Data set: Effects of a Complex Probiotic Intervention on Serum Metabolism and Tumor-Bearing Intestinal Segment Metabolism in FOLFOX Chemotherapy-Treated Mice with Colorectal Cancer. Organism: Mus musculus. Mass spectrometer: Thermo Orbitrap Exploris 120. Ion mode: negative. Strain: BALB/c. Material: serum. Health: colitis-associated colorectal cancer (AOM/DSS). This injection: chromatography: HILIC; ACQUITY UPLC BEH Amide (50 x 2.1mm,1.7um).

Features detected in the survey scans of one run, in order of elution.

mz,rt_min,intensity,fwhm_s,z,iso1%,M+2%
312.985,4.17,2.8e5,3,1,16,-
314.964,4.17,2.6e5,2,-,-,-
390.831,4.17,2.2e5,2,-,-,-
444.903,4.17,2.2e5,2,-,-,-
177.003,4.17,2.1e5,3,-,-,-
347.919,4.17,1.9e5,2,-,-,-
329.999,4.17,1.8e5,3,-,-,-
408.972,4.17,1.8e5,3,-,-,-
260.872,4.17,1.8e5,6,-,-,-
272.935,4.17,1.6e5,2,-,-,-
135.029,4.17,1.6e5,3,-,-,-
235.008,4.17,1.5e5,6,-,-,-
220.938,4.17,1.5e5,5,-,-,-
372.969,4.17,1.5e5,2,-,-,-
240.870,4.17,1.4e5,2,-,-,-
311.855,4.17,1.3e5,2,-,-,-
392.922,4.17,1.3e5,2,-,-,-
387.832,4.17,1.3e5,2,-,-,-
236.987,4.17,1.3e5,3,-,-,-
426.893,4.17,1.2e5,2,-,-,-
238.869,4.17,1.2e5,2,-,-,-
384.833,4.17,1.2e5,2,-,-,-
192.961,4.17,1.1e5,3,-,-,-
200.944,4.17,1.1e5,10,-,-,-
197.957,4.17,1.0e5,3,-,-,-
273.882,4.17,9.7e4,3,-,-,-
294.992,4.17,8.0e4,2,-,-,-
314.945,4.17,7.6e4,5,-,-,-
283.067,4.17,7.6e4,7,-,-,-
390.962,4.17,7.0e4,2,-,-,-
313.968,4.17,6.8e4,2,-,-,-
311.988,4.17,6.8e4,3,-,-,-
236.869,4.17,6.6e4,2,-,-,-
360.951,4.17,6.4e4,3,-,-,-
239.870,4.17,6.4e4,2,-,-,-
216.964,4.17,6.2e4,3,-,-,-
199.953,4.17,5.5e4,2,-,-,-
116.982,4.17,5.4e4,5,-,-,-
350.858,4.17,4.9e4,2,-,-,-
321.062,4.17,4.5e4,3,-,-,-
373.042,4.17,4.3e4,4,-,-,-
181.937,4.17,4.3e4,8,-,-,-
138.987,4.17,4.2e4,20,-,-,-
351.072,4.17,4.2e4,3,-,-,-
166.014,4.17,4.2e4,7,-,-,-
303.130,4.17,4.0e4,5,-,-,-
212.968,4.17,3.8e4,16,-,-,-
233.077,4.17,3.7e4,5,-,-,-
235.990,4.17,3.2e4,3,-,-,-
216.918,4.17,2.6e4,6,-,-,-
355.031,4.17,2.2e4,5,-,-,-
424.878,4.17,2.0e4,6,-,-,-
285.921,4.17,2.0e4,6,-,-,-
88.988,4.18,1.8e6,8,1,2,-
133.014,4.18,1.4e6,19,1,5,1
210.971,4.18,8.7e5,38,-,-,-
282.974,4.18,3.6e5,5,-,-,-
209.975,4.18,2.1e5,37,-,-,-
115.003,4.18,1.2e5,16,-,-,-
132.030,4.18,1.2e5,7,-,-,-
281.978,4.18,9.2e4,8,-,-,-
282.947,4.18,8.2e4,11,-,-,-
333.058,4.18,6.1e4,3,-,-,-
211.970,4.18,4.6e4,36,-,-,-
192.911,4.18,4.5e4,4,-,-,-
100.933,4.18,3.1e4,3,-,-,-
263.951,4.18,2.8e4,6,-,-,-
358.850,4.18,2.3e4,5,-,-,-
284.971,4.18,2.1e4,5,-,-,-
146.965,4.20,5.5e5,3,-,-,-
262.952,4.20,3.0e5,6,-,-,-
340.930,4.20,1.2e5,6,-,-,-
200.964,4.20,1.2e5,12,-,-,-
110.969,4.20,5.5e4,13,-,-,-
364.950,4.20,2.8e4,7,-,-,-
111.008,4.22,4.6e5,5,1,6,-
85.029,4.22,4.2e5,5,1,5,-
298.921,4.22,3.4e4,11,-,-,-
187.024,4.22,3.3e4,6,-,-,-
252.900,4.22,1.9e4,10,-,-,-
212.980,4.24,2.6e5,3,-,-,-
303.082,4.24,1.9e5,2,-,-,-
173.965,4.24,1.2e5,36,-,-,-
171.006,4.24,1.2e5,10,-,-,-
285.072,4.24,1.0e5,2,-,-,-
101.980,4.24,6.4e4,34,-,-,-
246.980,4.24,3.5e4,25,-,-,-
328.983,4.25,2.3e4,25,-,-,-
335.042,4.25,2.0e4,3,-,-,-
345.014,4.26,2.6e4,31,-,-,-
230.038,4.26,2.4e4,24,-,-,-
203.028,4.26,2.0e4,34,-,-,-
189.040,4.28,3.3e4,5,-,-,-
300.048,4.29,2.6e4,10,-,-,-
96.960,4.31,1.2e5,11,-,-,-
162.030,4.31,6.0e4,44,-,-,-
229.010,4.31,4.2e4,5,-,-,-
138.980,4.31,2.5e4,12,-,-,-
189.012,4.31,2.1e4,19,-,-,-
175.024,4.32,6.9e5,4,1,7,-
157.014,4.32,7.7e4,4,-,-,-
595.769,4.32,2.6e4,6,2,62,-
146.965,4.33,1.1e6,10,-,-,-
182.031,4.33,2.0e4,52,-,-,-
274.975,4.39,3.7e4,34,-,-,-
426.960,4.39,2.5e4,37,-,-,-
794.822,4.40,1.3e5,4,2,74,-
181.009,4.43,2.7e4,37,-,-,-
158.993,4.45,1.6e5,5,-,-,-
660.290,4.45,5.4e4,3,2,66,-
710.813,4.45,4.6e4,7,2,76,-
146.965,4.47,1.4e6,10,-,-,-
242.051,4.47,4.2e4,56,-,-,-
344.957,4.47,2.9e4,32,-,-,-
305.022,4.47,2.7e4,43,-,-,-
148.970,4.47,2.6e4,31,-,-,-
192.972,4.47,2.2e4,30,-,-,-
174.988,4.49,1.7e5,17,-,-,-
520.876,4.52,3.1e4,3,-,-,-
442.934,4.52,1.9e4,10,-,-,-
781.316,4.53,3.5e5,3,2,83,-
561.217,4.53,2.1e4,4,-,-,-
803.828,4.55,1.3e5,2,-,-,-
154.974,4.55,2.2e4,17,-,-,-
829.841,4.56,1.7e5,5,2,66,-
840.831,4.56,7.8e4,4,2,81,-
837.828,4.56,5.2e4,5,2,82,-
779.318,4.56,2.7e4,5,2,116,-
859.810,4.56,2.5e4,4,-,-,-
818.850,4.57,1.6e6,5,2,78,-
89.024,4.57,9.4e5,10,-,-,-
768.327,4.57,3.0e5,5,2,69,-
545.565,4.57,1.2e5,5,3,77,-
90.984,4.57,5.6e4,5,-,-,-
91.039,4.57,4.3e4,5,-,-,-
848.818,4.57,4.2e4,5,2,83,-
787.316,4.57,3.9e4,6,2,97,-
181.013,4.57,3.8e4,41,-,-,-
851.823,4.57,2.8e4,4,2,53,-
387.024,4.57,2.5e4,40,-,-,-
91.095,4.57,2.1e4,5,-,-,-
463.010,4.57,1.9e4,41,-,-,-
259.021,4.59,3.0e4,13,-,-,-
381.007,4.59,2.8e4,42,-,-,-
196.993,4.60,1.2e5,70,-,-,-
796.322,4.60,7.8e4,5,2,86,-
223.019,4.60,2.9e4,42,-,-,-
253.018,4.60,2.6e4,35,-,-,-
133.014,4.61,1.1e6,25,-,-,-
101.024,4.61,6.5e5,22,-,-,-
117.019,4.61,1.6e5,21,-,-,-
896.901,4.61,8.9e4,5,2,104,-
899.877,4.61,5.2e4,3,2,92,-
178.983,4.61,3.8e4,47,-,-,-
203.103,4.61,3.4e4,17,-,-,-
239.015,4.61,2.2e4,17,-,-,-
804.319,4.63,3.0e5,3,2,84,-
147.029,4.63,8.2e4,47,-,-,-
967.687,4.63,6.5e4,8,-,-,-
242.079,4.63,3.3e4,8,-,-,-
191.055,4.63,2.5e4,41,-,-,-
140.011,4.63,2.3e4,9,-,-,-
236.986,4.63,2.3e4,13,-,-,-
968.245,4.63,2.2e4,4,-,-,-
1088.648,4.64,4.7e4,22,2,81,-
1088.399,4.64,4.4e4,11,-,-,-
299.005,4.64,3.7e4,44,-,-,-
360.951,4.64,3.3e4,15,-,-,-
870.718,4.64,2.4e4,10,2,85,-
967.243,4.64,2.3e4,12,3,256,-
168.042,4.64,2.2e4,5,-,-,-
195.050,4.65,8.6e4,60,-,-,-
161.008,4.65,4.1e4,24,-,-,-
870.917,4.65,3.2e4,9,-,-,-
302.146,4.65,2.5e4,9,-,-,-
284.971,4.65,2.2e4,18,-,-,-
89.024,4.67,1.1e6,6,-,-,-
304.999,4.67,4.4e4,10,-,-,-
1089.025,4.67,4.2e4,18,-,-,-
968.021,4.67,4.1e4,4,-,-,-
170.990,4.67,3.1e4,25,-,-,-
378.962,4.67,2.6e4,24,-,-,-
969.694,4.67,2.2e4,15,-,-,-
274.140,4.68,5.0e4,9,-,-,-
340.930,4.69,9.6e4,22,-,-,-
1088.774,4.69,7.1e4,16,-,-,-
824.249,4.69,6.4e4,4,2,71,-
274.989,4.69,2.7e4,13,-,-,-
1091.030,4.69,2.4e4,14,-,-,-
382.976,4.69,2.3e4,17,-,-,-
969.582,4.69,2.0e4,3,-,-,-
1088.897,4.70,6.7e4,5,-,-,-
205.034,4.70,4.9e4,20,-,-,-
967.798,4.72,4.7e4,19,-,-,-
968.132,4.72,3.6e4,12,-,-,-
176.043,4.73,2.0e4,28,-,-,-
236.064,4.74,3.1e4,26,-,-,-
146.965,4.76,8.7e5,5,-,-,-
239.039,4.76,1.0e5,37,-,-,-
967.464,4.76,6.0e4,3,-,-,-
1089.275,4.76,3.4e4,5,-,-,-
163.024,4.76,2.7e4,27,-,-,-
185.118,4.76,2.0e4,48,-,-,-
89.024,4.77,1.1e6,7,-,-,-
155.001,4.77,2.8e5,47,-,-,-
1088.524,4.77,5.3e4,12,-,-,-
87.008,4.77,4.8e4,37,-,-,-
611.142,4.77,4.6e4,16,1,22,-
425.079,4.77,4.2e4,15,-,-,-
177.040,4.77,2.4e4,41,-,-,-
235.973,4.78,1.9e4,63,-,-,-
111.008,4.79,1.5e5,9,-,-,-
870.818,4.79,3.8e4,5,-,-,-
969.470,4.81,2.3e4,18,-,-,-
171.065,4.81,2.0e4,24,-,-,-
270.002,4.82,3.4e4,40,-,-,-
118.998,4.82,2.8e4,16,-,-,-
78.959,4.82,2.7e4,32,-,-,-
870.619,4.82,2.3e4,14,-,-,-
154.061,4.83,3.1e5,39,-,-,-
213.085,4.83,5.9e4,11,-,-,-
216.059,4.83,5.1e4,8,-,-,-
294.992,4.85,1.7e5,32,-,-,-
96.969,4.85,1.2e5,9,-,-,-
967.910,4.85,4.9e4,5,-,-,-
305.046,4.85,3.2e4,16,-,-,-
328.026,4.85,2.4e4,33,-,-,-
282.957,4.85,1.9e4,16,-,-,-
146.965,4.86,8.4e5,6,-,-,-
293.996,4.86,4.5e4,31,-,-,-
1090.780,4.86,2.6e4,18,-,-,-
131.082,4.87,1.8e5,18,-,-,-
178.972,4.87,2.9e4,29,-,-,-
298.931,4.87,1.9e4,16,-,-,-
173.104,4.88,3.1e5,21,1,8,-
191.010,4.88,4.3e4,12,-,-,-
191.008,4.88,3.8e4,29,-,-,-
258.081,4.88,3.7e4,24,-,-,-
149.046,4.88,3.0e4,46,-,-,-
870.918,4.88,2.5e4,4,-,-,-
337.039,4.88,1.9e4,14,-,-,-
337.109,4.88,1.9e4,25,-,-,-
969.582,4.90,2.1e4,18,-,-,-
146.965,4.93,1.1e6,4,-,-,-
299.169,4.93,2.4e4,13,-,-,-
1090.905,4.93,2.0e4,7,-,-,-
356.170,4.95,6.3e4,42,-,-,-
341.190,4.95,2.6e4,12,-,-,-
145.098,4.96,4.5e5,16,1,7,-
319.062,4.96,1.1e5,20,-,-,-
255.106,4.96,7.9e4,25,-,-,-
385.932,4.96,3.0e4,25,-,-,-
357.972,4.96,2.9e4,21,-,-,-
369.096,4.96,1.9e4,41,-,-,-
230.075,4.97,9.7e4,28,-,-,-
398.122,4.97,8.8e4,32,-,-,-
307.955,4.97,5.4e4,23,-,-,-
469.159,4.97,2.5e4,25,-,-,-
293.062,4.97,2.2e4,15,-,-,-
265.056,4.97,2.0e4,18,-,-,-
156.001,4.97,1.9e4,57,-,-,-
277.999,4.98,5.8e5,40,-,-,-
249.986,4.98,3.1e4,25,-,-,-
307.150,5.00,1.1e5,22,-,-,-
278.999,5.00,6.1e4,31,-,-,-
356.977,5.00,4.7e4,57,-,-,-
279.996,5.00,3.9e4,40,-,-,-
330.030,5.01,7.9e4,39,-,-,-
348.041,5.01,5.6e4,44,-,-,-
313.184,5.01,3.3e4,14,-,-,-
1091.029,5.01,2.6e4,6,-,-,-
325.966,5.02,1.4e5,25,1,19,-
320.046,5.02,5.3e4,37,-,-,-
433.953,5.02,4.1e4,28,-,-,-
870.818,5.02,2.4e4,6,-,-,-
968.021,5.03,4.0e4,4,-,-,-
229.978,5.03,2.3e4,25,-,-,-
248.988,5.06,4.4e4,25,-,-,-
281.239,5.06,3.5e4,20,-,-,-
115.040,5.06,3.3e4,46,-,-,-
496.159,5.06,2.0e4,26,-,-,-
314.929,5.07,3.1e5,38,-,-,-
355.976,5.07,2.2e5,29,-,-,-
373.896,5.07,1.1e5,29,-,-,-
403.943,5.07,5.6e4,23,-,-,-
374.895,5.07,2.5e4,37,-,-,-
89.024,5.08,1.1e6,26,-,-,-
103.040,5.08,1.9e5,16,-,-,-
295.919,5.08,1.5e5,34,-,-,-
227.100,5.08,1.1e5,25,-,-,-
316.925,5.08,2.6e4,28,-,-,-
75.008,5.08,2.5e4,42,-,-,-
296.918,5.08,2.4e4,27,-,-,-
110.024,5.08,2.3e4,43,-,-,-
451.873,5.09,2.6e4,23,-,-,-
234.975,5.09,2.1e4,50,-,-,-
247.989,5.11,4.4e5,26,-,-,-
385.005,5.11,2.1e4,12,-,-,-
191.010,5.12,2.8e4,9,-,-,-
237.949,5.13,1.6e5,41,-,-,-
294.887,5.13,2.1e4,23,-,-,-
391.907,5.14,5.7e5,28,1,22,13
236.952,5.14,2.6e5,45,1,16,-
315.926,5.14,1.7e5,37,-,-,-
232.978,5.14,1.4e5,38,-,-,-
469.884,5.14,8.7e4,21,1,24,-
292.944,5.14,3.5e4,30,-,-,-
232.924,5.16,4.3e5,40,-,-,-
292.890,5.16,1.6e5,25,-,-,-
166.983,5.16,1.3e5,44,-,-,-
310.901,5.16,1.2e5,26,1,19,13
154.947,5.16,8.5e4,49,-,-,-
244.960,5.16,4.9e4,36,-,-,-
174.946,5.16,4.2e4,30,-,-,-
84.951,5.16,3.5e4,16,-,-,-
234.913,5.16,3.2e4,25,-,-,-
467.139,5.16,2.6e4,27,-,-,-
371.973,5.16,2.5e4,14,-,-,-
415.016,5.16,2.0e4,14,-,-,-
172.957,5.17,9.7e5,50,-,-,-
146.965,5.17,8.5e5,5,-,-,-
116.928,5.17,1.6e5,37,-,-,-
227.004,5.17,1.1e5,34,-,-,-
173.957,5.17,1.1e5,49,-,-,-
240.870,5.17,9.3e4,28,-,-,-
237.870,5.17,6.7e4,22,-,-,-
238.869,5.17,6.2e4,27,-,-,-
126.905,5.17,4.9e4,21,-,-,-
312.855,5.17,3.8e4,18,-,-,-
236.869,5.17,3.7e4,20,-,-,-
293.889,5.17,3.5e4,23,-,-,-
239.870,5.17,3.4e4,29,-,-,-
87.008,5.17,3.2e4,6,-,-,-
316.846,5.17,2.1e4,17,-,-,-
196.903,5.18,8.9e4,54,-,-,-
82.954,5.18,8.5e4,49,-,-,-
174.954,5.18,6.7e4,52,-,-,-
234.871,5.18,6.0e4,21,-,-,-
284.918,5.18,4.2e4,15,-,-,-
242.872,5.18,4.1e4,20,-,-,-
304.926,5.18,3.7e4,26,-,-,-
310.853,5.18,3.3e4,23,-,-,-
309.855,5.18,2.8e4,22,-,-,-
1088.775,5.18,2.3e4,3,-,-,-
372.969,5.20,8.3e4,17,1,18,-
256.918,5.20,4.2e4,35,-,-,-
348.933,5.20,2.2e4,26,-,-,-
194.905,5.21,1.7e6,54,-,-,-
350.859,5.21,1.5e5,38,-,-,-
192.911,5.21,8.7e4,52,-,-,-
233.923,5.21,6.5e4,38,-,-,-
370.867,5.21,4.5e4,22,-,-,-
334.895,5.21,4.5e4,25,-,-,-
337.896,5.21,4.1e4,38,-,-,-
306.855,5.21,2.7e4,18,-,-,-
318.847,5.21,2.5e4,18,-,-,-
311.855,5.21,2.0e4,18,-,-,-
450.947,5.21,1.9e4,16,-,-,-
340.930,5.22,8.5e4,18,-,-,-
367.925,5.22,5.3e4,17,-,-,-
234.921,5.22,4.5e4,41,-,-,-
286.910,5.22,4.4e4,26,-,-,-
396.864,5.22,2.8e4,33,-,-,-
352.856,5.22,2.6e4,17,-,-,-
334.937,5.22,2.4e4,23,-,-,-
384.833,5.22,2.4e4,19,-,-,-
389.832,5.22,2.1e4,11,-,-,-
392.834,5.22,2.0e4,12,-,-,-
254.960,5.24,3.7e4,40,-,-,-
387.832,5.24,2.2e4,20,-,-,-
208.934,5.25,1.3e5,42,-,-,-
210.931,5.25,5.7e4,39,-,-,-
351.859,5.25,4.5e4,36,-,-,-
428.837,5.25,4.4e4,22,1,28,44
390.831,5.25,3.9e4,20,-,-,-
256.960,5.25,3.9e4,65,-,-,-
288.908,5.25,2.2e4,35,-,-,-
418.901,5.26,7.5e4,39,1,23,-
444.903,5.26,5.3e4,19,1,27,-
522.884,5.26,2.4e4,29,-,-,-
388.831,5.28,2.6e4,20,-,-,-
338.894,5.29,2.2e4,42,-,-,-
500.903,5.40,1.9e4,31,-,-,-
141.016,5.41,4.3e5,10,-,-,-
252.883,5.41,2.5e4,37,-,-,-
344.957,5.41,2.0e4,24,-,-,-
360.932,5.43,2.4e4,43,-,-,-
516.876,5.45,2.3e4,28,-,-,-
434.874,5.47,3.7e4,35,-,-,-
440.884,5.47,2.5e4,33,-,-,-
417.904,5.48,2.1e4,38,-,-,-
538.859,5.50,2.8e4,31,-,-,-
254.881,5.57,3.0e4,35,-,-,-
272.882,5.62,8.7e5,43,-,-,-
146.965,5.62,8.4e5,22,-,-,-
195.905,5.62,2.8e5,54,1,9,-
273.882,5.62,1.9e5,43,-,-,-
274.879,5.68,7.9e4,47,-,-,-
270.888,5.69,4.9e4,42,-,-,-
146.965,5.75,1.1e6,7,-,-,-
94.980,5.87,7.5e5,10,-,-,-
